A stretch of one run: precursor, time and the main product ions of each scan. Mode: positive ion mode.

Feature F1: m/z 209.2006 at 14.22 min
M/Z Abund
139.172 21
148.999 100
167.032 49
182.200 21
191.032 74

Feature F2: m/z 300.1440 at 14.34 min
M/Z Abund
111.095 7
159.068 6
168.126 10
173.208 11
199.108 11
206.216 7
214.888 38
222.178 12
240.105 12
241.120 27
242.114 8
245.087 10
255.197 14
257.041 10
257.996 6
259.081 8
264.126 18
266.223 11
272.231 29
276.938 13
282.095 67
283.245 100

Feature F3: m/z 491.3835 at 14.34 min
M/Z Abund
128.954 13
135.026 6
160.945 7
164.920 67
232.194 7
254.975 6
256.881 8
268.179 7
270.242 30
357.146 54
369.956 7
371.162 100
372.166 20
381.186 15
433.129 8
435.124 15
474.193 9

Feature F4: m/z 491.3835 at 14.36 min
M/Z Abund
270.229 45
283.131 19
357.282 15
371.159 44
406.020 26
407.030 28
431.096 45
432.099 27
433.114 82
433.940 33
435.204 18
436.060 13
450.213 21
455.156 65
456.139 22
461.953 15
464.338 13
472.579 16
473.349 100
474.251 40
482.570 57
483.370 25

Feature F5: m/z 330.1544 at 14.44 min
M/Z Abund
130.140 11
145.156 22
186.084 100
201.015 9
207.094 50
222.182 10
238.280 17
244.205 11
245.019 30
256.176 29
258.115 11
268.306 72
269.185 23
270.184 93
270.883 14
272.168 28
273.154 17
285.235 12
291.893 10
311.170 19
312.268 65
313.232 45

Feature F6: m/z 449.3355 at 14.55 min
M/Z Abund
108.908 30
125.004 22
129.083 23
143.138 28
149.023 100
150.027 73
159.810 22
302.859 26
303.269 24
441.767 26

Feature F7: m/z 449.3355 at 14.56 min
M/Z Abund
141.111 94
142.125 73
143.155 28
289.286 45
290.235 100
291.185 83
307.274 25
308.259 37
309.173 70
329.112 13
363.954 17
364.984 31
389.163 41
390.174 16
390.954 40
392.001 18
404.222 15
408.017 13
410.935 12
413.179 18
431.411 60
432.291 31

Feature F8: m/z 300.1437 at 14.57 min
M/Z Abund
81.093 4
132.106 10
161.941 10
167.214 6
170.899 6
190.192 7
199.134 5
212.230 15
215.024 16
230.214 13
239.986 32
241.096 19
242.113 30
243.014 9
245.018 7
254.159 5
255.777 7
257.030 4
259.041 6
266.046 10
282.241 54
283.129 100

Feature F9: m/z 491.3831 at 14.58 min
M/Z Abund
107.965 8
118.872 8
128.953 16
142.946 11
155.028 7
164.920 81
178.870 8
270.243 51
355.893 9
357.147 76
371.162 100
372.165 21
383.302 10
414.807 8
435.118 16

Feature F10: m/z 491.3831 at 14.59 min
M/Z Abund
270.148 72
283.236 57
311.242 17
357.244 39
371.171 66
373.065 34
374.967 30
405.930 43
406.873 44
428.794 18
431.075 69
432.335 71
433.232 95
434.183 17
435.263 33
446.440 22
448.668 24
450.111 20
455.148 86
456.074 39
472.315 29
482.844 100

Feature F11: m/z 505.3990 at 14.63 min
M/Z Abund
306.845 11
323.263 12
329.394 13
361.203 11
371.125 12
385.327 41
387.031 17
419.958 29
420.879 28
443.225 14
444.978 27
445.921 30
447.191 37
448.045 21
460.982 20
462.985 13
467.045 11
469.139 24
487.206 68
488.316 34
496.818 100
497.459 56

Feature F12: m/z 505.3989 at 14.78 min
M/Z Abund
329.173 13
357.042 9
369.277 7
385.262 15
387.322 12
389.172 13
405.135 11
415.326 17
420.150 31
420.945 29
431.512 18
445.057 31
446.056 19
447.098 51
447.968 12
461.014 7
468.074 9
469.188 22
470.080 7
487.213 65
488.366 55
496.748 100

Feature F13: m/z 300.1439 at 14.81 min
M/Z Abund
81.044 11
95.083 8
114.121 12
169.030 13
179.170 7
190.235 8
199.168 16
214.880 17
215.957 12
226.207 10
228.222 18
240.108 49
241.088 19
242.129 14
243.033 20
254.107 7
255.109 10
265.168 8
270.119 10
282.166 42
283.238 100
286.742 27

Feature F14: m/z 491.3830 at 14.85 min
M/Z Abund
128.954 19
133.084 14
146.926 8
164.920 68
175.152 8
270.241 29
337.042 7
337.075 7
357.146 40
371.162 100
372.167 15
374.928 9
408.372 7
417.221 8
435.120 17
438.518 7
465.010 10
474.196 16

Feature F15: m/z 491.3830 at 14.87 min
M/Z Abund
283.269 21
357.322 16
371.098 44
372.255 15
373.118 18
404.837 12
405.964 37
407.025 30
431.151 36
432.452 32
433.123 36
433.957 27
435.245 27
445.529 13
446.752 15
449.189 11
455.152 53
456.189 19
462.384 12
473.298 100
474.262 58
482.913 88

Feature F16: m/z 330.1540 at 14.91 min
M/Z Abund
129.021 7
145.146 9
186.084 75
188.945 7
207.210 42
213.025 13
238.073 17
245.050 20
254.002 15
256.274 11
257.182 8
258.134 16
268.159 60
269.157 24
270.130 100
270.874 17
272.279 25
285.937 9
293.899 19
303.934 8
312.271 47
313.319 29

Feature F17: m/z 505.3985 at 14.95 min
M/Z Abund
371.208 29
379.253 14
385.214 54
387.370 30
388.463 24
389.930 16
419.856 53
420.808 98
423.404 28
434.093 15
445.248 28
446.073 20
447.110 46
448.037 17
463.234 26
467.907 15
469.265 31
487.505 56
488.475 100
491.215 22
497.029 71
499.860 19

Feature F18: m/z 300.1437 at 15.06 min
M/Z Abund
92.065 6
110.933 6
138.074 6
157.177 5
165.196 14
168.151 13
170.139 6
181.919 8
195.199 7
214.878 9
215.865 9
223.096 6
226.191 18
239.112 5
240.273 45
240.985 16
241.969 18
245.091 8
258.986 31
265.167 9
282.257 72
283.254 100

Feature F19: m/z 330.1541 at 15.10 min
M/Z Abund
128.940 13
145.098 38
169.159 7
185.985 100
188.097 12
203.172 11
207.176 75
232.152 11
245.042 36
256.304 25
257.211 8
258.246 11
268.296 81
270.340 81
272.211 50
273.231 27
285.109 9
289.126 18
293.980 23
311.269 34
312.270 62
313.306 38

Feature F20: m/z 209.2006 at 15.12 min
M/Z Abund
139.117 16
148.980 100
153.160 7
166.066 4
167.025 50
191.033 75

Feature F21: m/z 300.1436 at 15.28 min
M/Z Abund
159.197 4
167.954 19
180.168 12
182.184 4
186.183 11
203.017 6
227.162 8
234.177 10
237.094 5
240.070 13
241.080 28
243.054 5
245.130 13
254.224 7
255.225 9
257.171 3
258.977 9
282.165 40
283.181 100

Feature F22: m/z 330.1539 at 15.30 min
M/Z Abund
128.980 13
130.128 11
144.984 12
171.054 9
186.184 80
207.166 34
210.961 19
214.951 18
238.240 38
244.953 26
253.239 14
254.086 22
256.255 18
258.137 12
267.284 9
270.250 100
271.098 30
272.129 41
272.988 41
311.264 14
312.245 66
313.138 34

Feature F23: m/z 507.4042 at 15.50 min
M/Z Abund
225.134 39
243.067 13
253.110 20
371.356 11
391.351 18
395.159 47
414.882 12
421.783 21
422.860 20
425.259 14
439.394 16
447.254 41
448.383 100
449.538 21
464.095 19
469.372 10
471.394 10
472.237 12
477.416 20
489.367 83
490.448 19
498.911 39

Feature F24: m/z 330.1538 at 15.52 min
M/Z Abund
72.947 9
128.980 5
165.161 8
171.155 18
185.947 100
187.068 6
207.131 49
211.006 9
220.205 8
237.194 10
238.275 10
244.976 11
256.285 11
258.061 8
268.245 49
269.160 25
270.238 95
271.172 9
272.184 25
284.927 6
312.327 59
313.182 38

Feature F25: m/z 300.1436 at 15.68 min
M/Z Abund
106.129 8
141.122 11
144.990 6
149.951 7
182.236 11
204.050 14
211.155 8
214.931 10
225.163 15
228.949 8
240.077 7
241.033 36
242.159 15
242.946 26
245.136 10
254.213 24
258.990 15
262.048 9
264.241 8
265.111 23
268.264 8
283.219 100

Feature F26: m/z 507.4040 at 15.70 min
M/Z Abund
224.997 25
253.045 26
271.053 31
283.032 14
310.251 14
388.898 19
390.950 16
395.079 65
421.792 35
422.831 47
447.090 82
448.191 100
449.036 72
449.980 31
462.317 14
471.014 35
477.377 27
489.438 88
490.383 18
495.251 18
498.703 25
499.404 26

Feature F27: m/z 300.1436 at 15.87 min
M/Z Abund
81.004 18
83.071 9
107.995 19
124.030 9
168.158 8
180.959 18
182.063 11
186.048 10
214.871 40
237.063 10
240.101 47
240.893 22
241.920 27
244.174 15
245.056 44
255.245 14
257.927 9
259.204 14
265.259 23
275.003 20
282.127 76
283.200 100

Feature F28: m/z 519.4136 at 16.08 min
M/Z Abund
159.195 13
317.142 14
377.151 16
399.018 24
401.168 16
402.984 29
433.112 15
434.024 55
435.113 60
436.838 24
459.164 79
460.215 34
461.314 87
462.363 16
477.196 22
478.184 18
482.172 14
483.281 37
484.535 14
501.326 100
502.196 46
503.035 14

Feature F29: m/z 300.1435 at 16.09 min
M/Z Abund
93.097 8
111.080 8
114.096 4
154.093 9
168.138 14
170.878 6
199.108 16
200.218 15
203.255 5
210.221 13
214.942 18
228.269 6
241.070 26
243.184 4
258.147 6
259.159 4
265.251 13
268.295 8
269.184 6
282.281 64
283.196 100
283.906 4

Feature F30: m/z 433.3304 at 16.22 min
M/Z Abund
85.081 42
99.073 21
127.084 76
141.115 67
148.968 20
275.070 90
289.076 100
293.135 20
307.158 21
320.908 7
322.932 5
347.915 4
373.054 4
375.011 4
397.305 5
416.283 9
433.332 9

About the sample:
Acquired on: LTQ Velos ETD
Method: lipidomics LC-MS/MS positive mode
Run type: blank
Study: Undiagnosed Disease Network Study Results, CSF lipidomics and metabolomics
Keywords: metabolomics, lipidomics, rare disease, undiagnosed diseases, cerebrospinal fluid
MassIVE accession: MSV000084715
